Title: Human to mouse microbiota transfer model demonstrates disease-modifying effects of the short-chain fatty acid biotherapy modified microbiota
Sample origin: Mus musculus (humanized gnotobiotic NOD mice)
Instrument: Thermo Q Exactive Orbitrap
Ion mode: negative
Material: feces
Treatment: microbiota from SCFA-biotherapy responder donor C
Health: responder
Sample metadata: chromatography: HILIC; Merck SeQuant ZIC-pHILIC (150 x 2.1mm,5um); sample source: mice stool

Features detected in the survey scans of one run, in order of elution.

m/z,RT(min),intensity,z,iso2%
325.1401,10.14,4.6e5,-,-
202.0309,10.14,4.5e5,-,-
171.0298,10.14,3.3e5,-,-
201.0515,10.15,1.3e6,-,-
197.0054,10.15,6.4e5,-,-
290.1245,10.15,4.9e5,-,-
339.1178,10.15,4.6e5,-,-
222.0996,10.15,3.4e5,-,-
153.0228,10.15,3.4e5,-,-
122.0610,10.15,3.3e5,-,-
466.1560,10.15,3.1e5,-,-
189.0961,10.15,3.1e5,-,-
99.0450,10.15,2.9e5,-,-
157.0130,10.17,3.0e6,1,-
112.0515,10.17,6.2e5,-,-
460.1932,10.17,6.0e5,-,-
257.1142,10.17,5.8e5,-,-
205.0352,10.17,4.7e5,-,-
496.1203,10.17,4.3e5,-,-
209.0930,10.17,4.0e5,-,-
326.1240,10.17,3.7e5,-,-
239.1034,10.17,3.1e5,-,-
292.1041,10.18,9.4e5,-,-
350.1352,10.18,4.4e5,-,-
406.1330,10.18,3.2e5,-,-
323.1256,10.18,3.0e5,-,-
150.0559,10.18,2.8e5,-,-
415.0868,10.18,2.8e5,-,-
235.0821,10.20,2.1e6,-,-
305.1166,10.20,5.5e5,-,-
334.1138,10.20,3.8e5,-,-
567.2022,10.20,3.4e5,-,-
181.0505,10.21,1.6e6,-,-
385.0924,10.21,9.4e5,1,-
292.1400,10.21,8.6e5,-,-
378.1299,10.21,7.5e5,-,-
141.0192,10.21,6.1e5,-,-
219.0132,10.21,4.6e5,-,-
149.0816,10.21,4.1e5,-,-
228.0988,10.23,1.9e6,-,-
273.0380,10.23,1.2e6,-,-
429.1615,10.23,6.9e5,-,-
159.0661,10.23,4.9e5,-,-
310.0653,10.23,4.7e5,-,-
374.1569,10.23,4.3e5,-,-
237.0406,10.23,2.9e5,-,-
248.0657,10.24,1.4e6,-,-
539.1397,10.24,1.1e6,-,-
303.1563,10.24,6.6e5,-,-
129.0192,10.24,5.2e5,-,-
293.0876,10.24,4.5e5,-,-
394.1346,10.24,4.0e5,-,-
563.1396,10.26,1.7e6,-,-
270.0733,10.26,7.3e5,-,-
213.0409,10.26,4.5e5,-,-
154.0143,10.26,4.4e5,-,-
87.0073,10.26,3.3e5,-,-
421.1305,10.26,3.1e5,-,-
276.1082,10.26,3.0e5,-,-
220.0725,10.27,1.6e6,-,-
256.0937,10.27,1.5e6,-,-
438.1614,10.27,8.0e5,-,-
360.0920,10.27,5.9e5,-,-
376.1142,10.27,4.2e5,-,-
431.0824,10.27,3.5e5,-,-
316.1511,10.27,3.1e5,-,-
346.1141,10.27,3.1e5,-,-
570.1349,10.29,1.0e6,1,-
172.0248,10.29,9.4e5,-,-
288.0561,10.29,7.9e5,-,-
245.1141,10.29,5.2e5,-,-
451.1433,10.29,4.3e5,-,-
480.1706,10.29,3.8e5,-,-
323.1188,10.29,3.2e5,-,-
453.1718,10.29,3.1e5,-,-
346.1621,10.29,2.9e5,-,-
249.0614,10.31,2.6e6,-,-
247.0931,10.31,2.1e6,1,-
201.0406,10.31,1.7e6,-,-
282.1212,10.31,1.3e6,-,-
176.0465,10.31,8.1e5,-,-
414.1409,10.31,6.6e5,-,-
306.0978,10.31,5.2e5,-,-
245.0300,10.31,5.2e5,-,-
267.0177,10.31,4.9e5,-,-
281.0660,10.31,4.6e5,-,-
191.0200,10.31,3.5e5,-,-
271.0936,10.31,3.2e5,-,-
440.1757,10.31,3.2e5,-,-
112.0402,10.31,2.7e5,-,-
196.0724,10.32,1.5e6,-,-
151.0400,10.32,1.5e6,-,-
364.1247,10.32,9.9e5,-,-
307.1298,10.32,8.2e5,-,-
508.1657,10.32,7.3e5,-,-
153.0391,10.32,6.8e5,-,-
329.1350,10.32,5.0e5,-,-
289.1405,10.32,4.2e5,-,-
223.0823,10.32,3.9e5,-,-
433.1124,10.32,3.3e5,-,-
241.1203,10.32,3.1e5,-,-
116.0715,10.32,2.8e5,-,-
91.0398,10.34,2.9e6,-,-
230.0666,10.34,8.3e5,-,-
384.0766,10.34,5.9e5,2,-
292.0818,10.34,4.6e5,-,-
379.1251,10.34,4.3e5,-,-
273.0969,10.34,4.0e5,-,-
155.0823,10.34,3.8e5,-,-
267.0982,10.34,3.6e5,-,-
579.1475,10.34,2.8e5,-,-
307.0847,10.35,8.4e5,-,-
158.0640,10.35,6.4e5,-,-
393.1519,10.35,5.2e5,-,-
151.0262,10.35,4.8e5,-,-
329.0876,10.35,4.4e5,-,-
135.0662,10.35,4.3e5,-,-
251.0225,10.35,4.1e5,-,-
301.1049,10.35,4.0e5,-,-
211.9995,10.35,3.6e5,-,-
390.1655,10.35,2.8e5,-,-
226.0111,10.37,2.6e6,1,-
317.1360,10.37,2.0e6,-,-
159.0298,10.37,1.8e6,-,-
239.0672,10.37,1.8e6,-,-
202.0974,10.37,1.7e6,-,-
271.0819,10.37,1.4e6,-,-
246.0876,10.37,5.6e5,-,-
260.0861,10.37,4.6e5,-,-
253.1309,10.37,4.1e5,-,-
210.0884,10.37,3.5e5,-,-
248.0770,10.37,3.3e5,-,-
155.0459,10.37,3.2e5,-,-
269.0808,10.37,3.1e5,-,-
202.0359,10.38,2.6e6,-,-
143.0348,10.38,2.1e6,-,-
227.0029,10.38,1.4e6,-,-
181.0366,10.38,1.4e6,-,-
195.0661,10.38,6.4e5,-,-
395.1689,10.38,3.3e5,-,-
258.0769,10.38,3.3e5,-,-
429.1980,10.38,3.1e5,-,-
285.1091,10.40,2.5e6,-,-
157.0504,10.40,1.2e6,-,-
265.0930,10.40,5.6e5,-,-
452.1410,10.40,4.2e5,-,-
140.0714,10.40,3.6e5,-,-
171.0409,10.40,3.2e5,-,-
100.0402,10.40,3.1e5,-,-
134.0537,10.40,3.0e5,-,-
314.0882,10.40,2.9e5,-,-
417.1510,10.41,1.0e6,-,-
263.0773,10.41,7.2e5,-,-
87.0086,10.41,6.3e5,-,-
321.1093,10.41,5.0e5,-,-
213.0771,10.41,3.4e5,-,-
241.1205,10.41,3.3e5,-,-
174.0031,10.41,3.2e5,-,-
297.1091,10.43,2.0e6,-,-
396.1288,10.43,9.2e5,-,-
346.1619,10.43,5.5e5,-,-
230.1143,10.43,4.7e5,-,-
215.0754,10.43,3.3e5,-,-
488.1875,10.44,6.8e5,-,-
473.1770,10.44,6.3e5,-,-
147.0662,10.44,6.2e5,-,-
94.0297,10.44,4.4e5,-,-
302.0883,10.44,4.3e5,-,-
339.0714,10.44,4.2e5,-,-
250.0933,10.44,4.1e5,-,-
282.0971,10.44,3.9e5,-,-
110.0247,10.44,3.7e5,-,-
273.0809,10.44,3.6e5,-,-
341.1823,10.44,3.5e5,-,-
288.0864,10.44,3.4e5,-,-
351.0856,10.44,3.1e5,-,-
237.0989,10.46,1.1e6,-,-
284.0443,10.46,7.3e5,-,-
159.5351,10.46,6.3e5,-,-
303.1200,10.46,3.8e5,-,-
263.0230,10.46,3.5e5,-,-
202.1031,10.47,3.0e6,-,-
214.0721,10.47,2.6e6,-,-
202.0463,10.47,2.4e6,-,-
162.0488,10.47,8.6e5,-,-
277.0388,10.47,8.0e5,-,-
445.1134,10.47,7.7e5,-,-
152.0360,10.47,6.6e5,-,-
287.1032,10.47,6.6e5,-,-
211.0616,10.47,5.3e5,-,-
289.1653,10.47,4.9e5,-,-
156.9430,10.47,4.1e5,-,-
279.0960,10.47,3.6e5,-,-
208.0721,10.47,3.2e5,-,-
173.0565,10.49,2.7e6,-,-
283.0940,10.49,2.1e6,-,-
131.0905,10.49,1.8e6,-,-
320.0773,10.49,1.4e6,1,-
308.0794,10.49,5.1e5,-,-
189.0770,10.49,4.4e5,-,-
316.1514,10.49,3.4e5,-,-
255.0986,10.50,8.9e5,-,-
155.0348,10.50,6.4e5,-,-
150.0172,10.50,4.4e5,-,-
268.0586,10.52,9.5e5,-,-
307.1034,10.52,5.9e5,-,-
490.1553,10.52,5.8e5,-,-
548.1585,10.52,5.5e5,-,-
253.1022,10.52,5.0e5,-,-
153.0058,10.52,4.8e5,-,-
219.1753,10.52,4.1e5,-,-
407.1566,10.53,1.3e6,-,-
191.0127,10.53,9.2e5,-,-
313.1159,10.53,8.0e5,-,-
218.1115,10.53,5.7e5,-,-
428.0864,10.53,5.0e5,-,-
153.9980,10.53,5.0e5,-,-
307.0495,10.53,4.6e5,-,-
339.1552,10.53,3.8e5,-,-
335.1338,10.53,3.7e5,-,-
202.0877,10.55,2.5e6,-,-
286.0544,10.55,2.1e6,-,-
184.0612,10.55,2.0e6,-,-
181.5718,10.55,1.1e6,2,-
368.1459,10.55,5.9e5,-,-
363.1405,10.55,5.8e5,-,-
245.0776,10.55,5.7e5,-,-
466.1568,10.55,3.8e5,-,-
100.9821,10.55,3.0e5,-,-
252.0988,10.56,2.5e6,-,-
114.0195,10.56,1.7e6,-,-
268.0439,10.56,1.4e6,-,-
201.0513,10.56,1.1e6,-,-
186.0407,10.56,5.1e5,-,-
436.0886,10.56,4.4e5,-,-
291.0919,10.56,3.3e5,-,-
427.1326,10.58,2.7e6,-,-
407.1300,10.58,2.3e6,1,-
526.1770,10.58,1.6e6,-,-
345.0801,10.58,1.5e6,-,-
414.1070,10.58,1.5e6,-,-
396.1886,10.58,1.5e6,-,-
127.0399,10.58,1.2e6,-,-
142.0507,10.58,1.0e6,-,-
387.1398,10.58,1.0e6,-,-
134.0489,10.58,9.9e5,-,-
233.0099,10.58,9.1e5,-,-
311.1245,10.58,8.1e5,-,-
308.0360,10.58,7.9e5,-,-
330.0180,10.58,6.6e5,-,-
237.0897,10.58,6.3e5,-,-
429.1138,10.58,4.6e5,-,-
108.0503,10.58,4.3e5,-,-
112.9855,10.58,3.9e5,-,-
378.1310,10.58,3.7e5,-,-
329.0860,10.58,3.4e5,-,-
270.1103,10.58,3.0e5,-,-
264.0461,10.59,2.3e6,-,-
455.1781,10.59,1.6e6,1,-
123.9020,10.59,1.1e6,-,-
125.8997,10.59,8.6e5,-,-
180.0444,10.59,7.6e5,-,-
229.1076,10.59,5.9e5,-,-
265.0678,10.59,5.4e5,-,-
329.1343,10.59,4.2e5,-,-
470.1878,10.59,4.2e5,-,-
268.5607,10.59,3.0e5,-,-
278.0954,10.59,2.9e5,-,-
537.1239,10.61,1.0e6,-,-
260.1138,10.61,6.6e5,-,-
331.0130,10.61,4.9e5,-,-
449.1147,10.61,4.8e5,-,-
108.0453,10.61,4.5e5,-,-
224.0652,10.61,4.2e5,-,-
99.0450,10.61,4.0e5,-,-
328.1022,10.61,3.2e5,-,-
341.1473,10.62,1.9e6,-,-
777.2653,10.62,1.5e6,1,-
166.0544,10.62,1.4e6,-,-
342.1312,10.62,1.1e6,-,-
248.0172,10.62,7.9e5,-,-
325.1027,10.62,7.3e5,-,-
87.0086,10.62,6.5e5,-,-
202.1472,10.62,6.0e5,-,-
444.1866,10.62,5.9e5,-,-
369.1413,10.62,4.7e5,-,-
276.1091,10.62,4.4e5,-,-
184.0329,10.62,4.0e5,-,-
158.0818,10.62,3.7e5,-,-
201.0772,10.62,3.6e5,-,-
274.1055,10.62,3.6e5,-,-
199.0975,10.64,1.0e6,-,-
262.0935,10.64,7.3e5,-,-
103.0399,10.64,6.4e5,-,-
306.1194,10.64,5.2e5,-,-
191.0203,10.64,5.1e5,-,-
175.0608,10.64,3.3e5,-,-
237.0616,10.65,9.6e5,-,-
202.0877,10.65,9.3e5,-,-
173.0931,10.65,6.3e5,-,-
490.2036,10.65,5.6e5,-,-
234.0984,10.65,3.7e5,-,-
316.1037,10.65,3.4e5,-,-
167.0018,10.67,2.3e6,-,-
297.0613,10.67,1.6e6,-,-
162.0770,10.67,1.2e6,-,-
596.1327,10.67,6.0e5,-,-
244.1280,10.67,4.6e5,-,-
185.0565,10.68,1.3e6,-,-
579.1460,10.68,1.2e6,-,-
181.0868,10.68,1.1e6,-,-
370.0597,10.68,1.1e6,-,-
413.1669,10.68,7.8e5,-,-
252.0876,10.68,4.0e5,-,-
114.9362,10.68,3.6e5,-,-
100.9821,10.68,2.8e5,-,-
94.9805,10.70,2.1e6,-,-
149.0454,10.70,1.8e6,-,-
120.0502,10.70,1.5e6,-,-
431.1070,10.70,1.1e6,-,-
238.0716,10.70,9.7e5,-,-
339.0723,10.70,7.9e5,-,-
221.0123,10.70,7.8e5,-,-
470.1526,10.70,5.7e5,-,-
87.0086,10.70,5.4e5,-,-
142.5428,10.71,1.1e6,-,-
224.0926,10.71,1.0e6,-,-
160.0614,10.71,9.9e5,-,-
289.1407,10.71,5.2e5,-,-
117.0192,10.71,5.2e5,-,-
302.0882,10.71,4.6e5,-,-
121.0406,10.71,3.3e5,-,-
595.1299,10.73,2.2e6,-,-
187.0722,10.73,1.3e6,-,-
332.1218,10.73,1.0e6,-,-
228.9317,10.73,6.6e5,-,-
94.0296,10.73,5.6e5,-,-
418.0812,10.73,5.5e5,-,-
259.0935,10.73,4.9e5,-,-
180.9811,10.74,2.3e6,-,-
530.1505,10.74,1.0e6,-,-
339.1314,10.74,7.4e5,-,-
157.0617,10.74,7.2e5,-,-
346.1615,10.74,5.6e5,-,-
136.0399,10.74,4.5e5,-,-
206.0191,10.76,2.5e6,-,-
194.0568,10.76,1.1e6,-,-
114.0558,10.76,9.5e5,-,-
180.0665,10.76,9.3e5,-,-
197.0563,10.76,8.1e5,-,-
253.1196,10.76,5.6e5,-,-
315.1188,10.76,5.4e5,-,-
163.0846,10.76,4.9e5,-,-
217.0354,10.76,4.2e5,-,-
252.0119,10.76,4.0e5,-,-
220.0722,10.76,3.4e5,-,-
164.0022,10.76,3.4e5,-,-
269.0423,10.77,3.0e6,-,-
229.0305,10.77,2.4e6,-,-
269.0787,10.77,1.0e6,-,-
237.0976,10.77,9.7e5,-,-
290.0024,10.77,8.1e5,-,-
96.9598,10.77,5.7e5,-,-
184.0975,10.77,5.7e5,-,-
214.0824,10.77,5.4e5,-,-
122.0245,10.77,5.1e5,-,-
259.0458,10.77,5.1e5,-,-
247.0445,10.77,4.9e5,-,-
90.9712,10.77,4.8e5,-,-
125.0243,10.77,4.6e5,-,-
220.0828,10.77,4.0e5,-,-
91.0187,10.77,3.7e5,-,-
215.0826,10.79,1.9e6,-,-
206.0073,10.79,1.6e6,1,-
327.1193,10.79,1.3e6,-,-
205.0351,10.79,7.5e5,-,-
438.1042,10.79,7.2e5,-,-
144.0452,10.79,6.0e5,-,-
92.0653,10.79,4.8e5,-,-
136.0285,10.79,3.7e5,-,-
435.0803,10.81,2.7e6,1,-
155.0097,10.81,1.1e6,-,-
272.1255,10.81,1.0e6,-,-
244.0190,10.81,1.0e6,-,-
303.0718,10.81,9.5e5,-,-
518.0891,10.81,8.8e5,-,-
293.1138,10.81,7.6e5,-,-
322.1158,10.81,7.4e5,-,-
368.0984,10.81,6.8e5,-,-
457.0625,10.81,6.7e5,-,-
134.0608,10.81,6.4e5,-,-
263.0774,10.81,6.4e5,-,-
222.0078,10.81,6.3e5,-,-
267.1219,10.81,5.1e5,-,-
384.0933,10.81,4.7e5,-,-
269.0258,10.81,4.5e5,-,-
192.9978,10.81,4.3e5,-,-
113.0356,10.81,3.5e5,-,-
339.0926,10.82,2.8e6,-,-
93.0450,10.82,1.9e6,-,-
